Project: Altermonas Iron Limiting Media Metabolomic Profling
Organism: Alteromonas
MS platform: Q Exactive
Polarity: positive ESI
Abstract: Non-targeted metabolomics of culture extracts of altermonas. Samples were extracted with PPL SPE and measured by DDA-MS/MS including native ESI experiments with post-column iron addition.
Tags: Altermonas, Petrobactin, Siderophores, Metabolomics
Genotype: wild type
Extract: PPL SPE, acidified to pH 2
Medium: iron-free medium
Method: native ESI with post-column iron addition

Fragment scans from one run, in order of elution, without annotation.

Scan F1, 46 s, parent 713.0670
strong (>30%): 177.043 179.040 283.050 285.047 287.044 338.050 340.047
medium (5-30%): 88.064 181.038 232.043 289.042 336.053 342.044
weak (<5%): 90.061 105.090 124.040 129.102 194.070 196.066 230.046 234.040 339.048 391.052 393.050 395.049 444.054 446.053

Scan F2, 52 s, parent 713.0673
strong (>30%): 177.044 179.041 283.050 285.047 287.044 338.050 340.047
medium (5-30%): 88.064 90.061 181.038 230.046 232.043 289.041 336.053 342.044
weak (<5%): 105.090 124.040 126.037 155.081 194.070 196.067 234.041 391.053 393.049

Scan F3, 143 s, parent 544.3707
strong (>30%): 229.154
medium (5-30%): 171.149 199.144
weak (<5%): 183.149 217.154 316.223

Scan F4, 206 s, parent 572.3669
strong (>30%): 311.160
medium (5-30%): 86.097 170.081 197.092 198.076 229.155 328.187
weak (<5%): 124.076 152.071 169.097 180.065 245.186 265.154 310.176

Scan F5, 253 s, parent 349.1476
strong (>30%): 142.086 200.045 219.116 285.134 303.145 331.138 349.149
medium (5-30%): 149.074 190.061 208.072 218.056 236.066 331.167
weak (<5%): 86.097 114.038 132.048 144.057 159.059 162.066 163.073 172.051 184.097 190.089 190.159 204.101 217.072 232.096 261.126

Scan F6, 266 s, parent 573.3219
strong (>30%): 177.088 207.099 283.151
medium (5-30%): 163.073 165.088 195.099 239.125 253.140 269.135 301.162 315.177
weak (<5%): 86.097 151.073 166.053 227.124 229.154 363.202

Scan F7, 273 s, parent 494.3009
strong (>30%): 176.118 335.208
medium (5-30%): 149.107 177.102 204.114 289.202 308.196 346.175 494.299
weak (<5%): 86.096 86.101 89.059 110.070 133.085 151.121 168.137 187.085 195.111 215.080 222.122 258.123 262.192 300.170 317.197 363.203 381.215 448.293 476.288

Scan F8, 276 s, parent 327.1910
strong (>30%): 86.097 168.102 182.118 196.097 236.128 281.186 282.133 327.188
medium (5-30%): 98.985 132.102 150.091 152.107 154.086 164.107 170.082 170.117 178.086 180.064 180.139 198.076 210.113 218.118 253.118 263.175 264.122 267.112 291.196 309.180

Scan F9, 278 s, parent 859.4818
strong (>30%): 194.081 438.187 859.483
medium (5-30%): 137.024 211.108 265.155 282.180
weak (<5%): 105.962 118.847 129.967 136.005 207.099 232.007 366.200 396.171 841.982

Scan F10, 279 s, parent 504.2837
strong (>30%): 163.050 232.108 345.192
medium (5-30%): 86.097 135.055 177.066 181.061 246.124 373.187 504.284
weak (<5%): 89.060 99.081 107.061 120.081 133.086 149.071 169.834 183.149 195.076 211.144 218.173 260.103 328.186 338.672 345.149 359.206 387.199 391.200

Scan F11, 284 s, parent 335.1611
strong (>30%): 222.074 335.160
medium (5-30%): 120.081 142.032 236.089 275.113 289.130
weak (<5%): 86.061 86.097 116.071 140.107 141.111 164.046 166.087 169.105 170.028 176.082 178.123 180.041 201.112 207.053 244.134 257.103 271.114 275.138 289.102 289.161 289.193

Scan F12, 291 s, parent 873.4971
strong (>30%): 194.081 438.187
medium (5-30%): 137.023 265.154 282.181 873.496
weak (<5%): 146.165 211.108 212.201 285.144 302.171 324.192 366.203 392.181 394.198 396.177 420.176 421.159 436.317 855.486

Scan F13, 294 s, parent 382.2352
strong (>30%): 138.091 140.107 237.160 265.154
medium (5-30%): 86.097 166.086 217.155 223.108
weak (<5%): 84.045 110.097 118.086 124.039 152.034 156.102 192.138 195.114 209.130 209.166 223.144 237.184 251.103 265.125 268.114 269.119 336.198 337.175 341.144 350.169

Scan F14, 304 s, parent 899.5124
strong (>30%): 194.081 438.187
medium (5-30%): 137.023 265.154 282.181 899.512
weak (<5%): 146.165 211.108 238.216 285.144 302.171 324.192 366.202 392.181 394.196 396.177 420.176 421.160 462.333 881.500

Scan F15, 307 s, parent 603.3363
strong (>30%): 163.073 165.088 177.088 195.099 207.099 239.125 283.151
medium (5-30%): 86.097 151.073 209.115 223.129 225.109 237.110 253.141 255.121 269.136 271.152 301.163 313.164 315.177
weak (<5%): 179.104 193.083 193.120 211.130 267.123 283.181 401.190 477.242

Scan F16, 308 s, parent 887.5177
strong (>30%): 194.081 438.187
medium (5-30%): 137.023 265.155 282.181 887.512
weak (<5%): 128.851 176.019 193.098 211.107 302.170 313.201 324.192 366.207 396.176 420.176 421.163 486.283 780.330 869.499

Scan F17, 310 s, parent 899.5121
strong (>30%): 194.081 438.187
medium (5-30%): 137.023 265.155 282.181 302.171 899.508
weak (<5%): 85.049 177.089 211.108 285.145 306.181 317.740 324.191 366.201 396.176 421.159 658.443 881.498

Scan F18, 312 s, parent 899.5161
strong (>30%): 194.081 438.187
medium (5-30%): 137.023 265.156 282.181 881.498 899.515
weak (<5%): 78.952 142.920 149.147 211.109 285.146 302.171 309.291 324.192 366.204 392.183 725.744 748.932

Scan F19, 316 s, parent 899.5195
strong (>30%): 194.081 438.187
medium (5-30%): 137.023 265.155 282.181 899.508
weak (<5%): 86.946 211.108 285.145 302.170 324.191 366.203 396.177 462.328

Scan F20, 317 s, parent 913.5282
strong (>30%): 194.081 438.187
medium (5-30%): 137.023 265.154 282.181 913.528
weak (<5%): 146.165 211.108 252.232 285.145 302.171 324.192 366.203 392.182 394.196 396.176 420.178 421.160 476.348 895.519

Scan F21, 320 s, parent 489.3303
strong (>30%): 285.181 444.270
medium (5-30%): 86.097 225.123 239.175 241.154 267.170 299.197
weak (<5%): 120.081 126.091 132.102 140.107 144.102 152.107 158.118 169.133 195.149 197.128 201.123 211.181 215.139 253.190 279.170 308.309 308.338 313.175 344.197 400.243

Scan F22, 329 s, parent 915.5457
strong (>30%): 194.081 438.187
medium (5-30%): 137.023 265.154 282.181 915.547
weak (<5%): 146.165 178.853 211.108 216.923 228.972 254.246 259.217 302.171 324.190 366.203 394.195 396.174 416.339 488.296

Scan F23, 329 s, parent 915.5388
strong (>30%): 194.081 438.187
medium (5-30%): 137.023 265.154 282.181 915.549
weak (<5%): 102.084 141.151 211.109 245.117 285.146 302.172 324.194 363.747 366.204 396.179 488.298 524.113 897.524

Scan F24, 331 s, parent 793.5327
strong (>30%): 337.252 412.285 430.295 466.317
medium (5-30%): 158.081 209.133 227.143 319.242 448.305
weak (<5%): 76.040 85.065 159.117 198.112 199.148 211.147 213.163 223.147 225.163 227.180 229.158 237.164 241.195 267.210 295.242 309.259 337.212 394.273 448.247

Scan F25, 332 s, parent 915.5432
strong (>30%): 194.081 438.188
medium (5-30%): 137.023 265.154 282.181 915.544
weak (<5%): 77.076 96.057 117.840 211.108 285.143 302.170 308.302 308.330 309.305 353.194 396.176 420.177 521.086 729.654 768.362 798.422

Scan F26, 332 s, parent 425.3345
strong (>30%): 337.253 354.282 372.294
medium (5-30%): 100.076 209.132 211.147 227.143 319.242 390.300 408.311
weak (<5%): 81.070 85.065 86.097 93.070 129.071 145.101 147.117 152.107 159.117 193.863 199.148 213.163 225.164 227.180 255.174 300.110 336.238 347.196

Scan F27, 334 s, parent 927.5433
strong (>30%): 194.081 438.187
medium (5-30%): 137.023 265.155 282.181 927.543
weak (<5%): 79.099 211.107 216.200 231.218 242.842 266.248 285.058 285.146 302.171 324.192 366.202 376.351 392.175 396.176 420.182 421.159 909.525

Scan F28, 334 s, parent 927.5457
strong (>30%): 194.081 438.187
medium (5-30%): 137.023 265.154 282.181 927.542
weak (<5%): 129.138 211.108 245.272 285.145 302.169 324.192 366.200 392.182 396.175 420.176 421.159 608.642 642.438 687.862 775.440 909.520

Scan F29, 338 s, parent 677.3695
strong (>30%): 163.073 177.088 207.099 283.151
medium (5-30%): 239.125 253.141 269.136 301.163 521.268
weak (<5%): 193.083 193.121 195.098 209.115 223.130 225.110 237.109 287.147 299.183 315.177 329.193 345.187 359.205 363.198 377.215 475.224 551.279 553.295 583.302

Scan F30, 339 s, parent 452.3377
strong (>30%): 180.102 293.186
medium (5-30%): 111.044 321.181
weak (<5%): 86.097 120.081 161.970 209.131 288.880 293.152 308.308 308.336 389.270 452.336

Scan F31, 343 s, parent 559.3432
strong (>30%): 317.226 335.237 460.249 478.263 496.273
medium (5-30%): 86.097 116.088 126.022 144.138 151.182 195.114 227.143 235.149 253.158 307.242 321.179 353.247 514.283

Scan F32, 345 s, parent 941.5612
strong (>30%): 194.081 438.187
medium (5-30%): 137.023 265.154 282.181 941.558
weak (<5%): 112.112 127.906 146.165 149.015 172.139 211.108 267.076 280.262 285.145 289.837 302.171 303.762 324.192 366.204 383.878 392.182 396.175 402.036 441.834 454.289 634.298 779.963

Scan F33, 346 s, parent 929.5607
strong (>30%): 194.081 438.187
medium (5-30%): 137.023 265.155 282.181 929.559
weak (<5%): 129.139 188.176 211.107 268.263 282.212 285.145 302.170 308.339 324.193 366.201 392.183 396.179 420.178 421.163 492.379 911.547

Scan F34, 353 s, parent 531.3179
strong (>30%): 288.118
medium (5-30%): 126.022 227.143 317.226 335.237 353.247 460.251 478.262 496.273 514.282
weak (<5%): 176.066 199.148 208.063 209.131 216.134 225.163 235.148 253.158 261.162 277.142 279.174 307.241 308.291 308.321 308.349 371.257 378.172 478.194

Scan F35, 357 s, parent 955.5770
strong (>30%): 194.081 438.186
medium (5-30%): 137.023 265.155 282.181 955.575
weak (<5%): 142.132 211.110 302.170 324.191 366.200 396.175 414.008 438.131 486.199 664.457 823.373

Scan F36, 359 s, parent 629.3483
strong (>30%): 163.073 177.088 207.099 239.125
medium (5-30%): 209.114 283.151 315.178
weak (<5%): 79.959 136.937 237.110 253.140 269.136 285.009 285.166 301.162 329.194 333.186 377.213 399.810

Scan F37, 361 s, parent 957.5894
strong (>30%): 194.081 438.187
medium (5-30%): 137.023 265.155 282.181 957.589
weak (<5%): 112.112 121.886 146.165 193.097 195.083 211.108 285.143 296.296 302.171 324.192 366.202 392.182 396.176 420.177 510.979 520.407 819.519 939.570 946.555

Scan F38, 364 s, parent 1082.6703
strong (>30%): 337.252 462.267
medium (5-30%): 126.022 209.133 227.143 319.242 480.278 498.288 516.299 533.325
weak (<5%): 159.116 199.148 208.064 211.149 213.165 225.165 227.179 241.195 1031.592

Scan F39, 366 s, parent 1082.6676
strong (>30%): 337.252 462.267
medium (5-30%): 126.022 209.133 227.143 319.242 480.278 498.288 516.299 533.326
weak (<5%): 159.117 197.133 199.148 208.064 213.164 227.180 237.164 241.159 241.196 295.207 352.158 354.176 480.348 1031.590

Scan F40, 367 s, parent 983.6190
strong (>30%): 194.081 438.187
medium (5-30%): 137.023 265.155 282.182 308.322 308.350 319.241 337.251 414.298 462.267 463.269 481.277 498.287
weak (<5%): 77.078 77.082 77.085 126.022 211.108 285.146 308.378 415.304

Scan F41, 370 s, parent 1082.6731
strong (>30%): 337.253 462.267
medium (5-30%): 77.079 77.083 106.936 139.136 156.075 236.908 308.312 308.340 308.368 319.243 480.278 498.289 516.300 533.327 986.493 1028.143

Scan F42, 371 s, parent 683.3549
strong (>30%): 337.159
medium (5-30%): 369.186 683.356
weak (<5%): 77.060 91.957 170.204 207.985 308.236 308.265 441.159 540.430

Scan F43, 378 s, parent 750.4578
strong (>30%): 177.088 207.099 283.151
medium (5-30%): 253.141 301.162 359.204 377.214
weak (<5%): 163.073 269.134 329.192 561.486 673.371

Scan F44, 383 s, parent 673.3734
strong (>30%): 177.088 207.099 283.151
medium (5-30%): 301.162
weak (<5%): 89.060 172.033 201.209 225.110 253.140 283.181 312.924 329.195 377.215 445.790 459.832

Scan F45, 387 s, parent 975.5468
strong (>30%): 177.088 207.099 283.151
medium (5-30%): 163.073 237.108 239.125 253.140 301.161 315.177 377.213 597.322
weak (<5%): 77.085 77.089 154.157 209.114 223.130 239.161 269.136 308.305 308.336 308.367 313.163 329.192 359.204 428.049 524.923 553.294 960.587

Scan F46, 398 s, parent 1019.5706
strong (>30%): 177.088 207.099 283.151
medium (5-30%): 253.140 301.162 377.213 597.320
weak (<5%): 163.073 237.109 239.125 269.136 329.192 359.204 524.840

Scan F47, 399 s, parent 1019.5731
strong (>30%): 177.088 207.099 283.151
medium (5-30%): 253.141 301.163 359.203 377.215 597.322
weak (<5%): 163.073 210.093 237.109 239.126 269.135 327.696 329.193 350.981 875.189

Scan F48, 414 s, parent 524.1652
strong (>30%): 223.064 225.043 267.070 299.062 323.079 471.118
medium (5-30%): 89.060 91.058 135.064 208.960 217.887 227.023 249.059 281.051 285.010 355.069
weak (<5%): 79.975 90.107 90.863 91.100 226.042

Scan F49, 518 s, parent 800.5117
strong (>30%): 314.177 346.204
medium (5-30%): 314.212 359.234
weak (<5%): 162.182 310.351 346.243

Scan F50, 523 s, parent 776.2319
strong (>30%): 91.058 285.010 299.061 355.070 359.028
medium (5-30%): 114.073 149.045 167.055 223.063 225.043 239.096 268.979 281.051 297.083 344.978 371.101 373.081 415.033 429.089 445.122
weak (<5%): 91.926 227.021 342.996 573.053 772.949

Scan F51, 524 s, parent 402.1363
strong (>30%): 309.093
medium (5-30%): 91.055 119.049 175.056 191.051 263.087
weak (<5%): 87.044 89.060 103.039 103.055 107.050 124.082 133.086 163.056 173.041 187.056 203.051 209.096 219.080 235.091 237.091 281.098 291.082 308.099 353.082
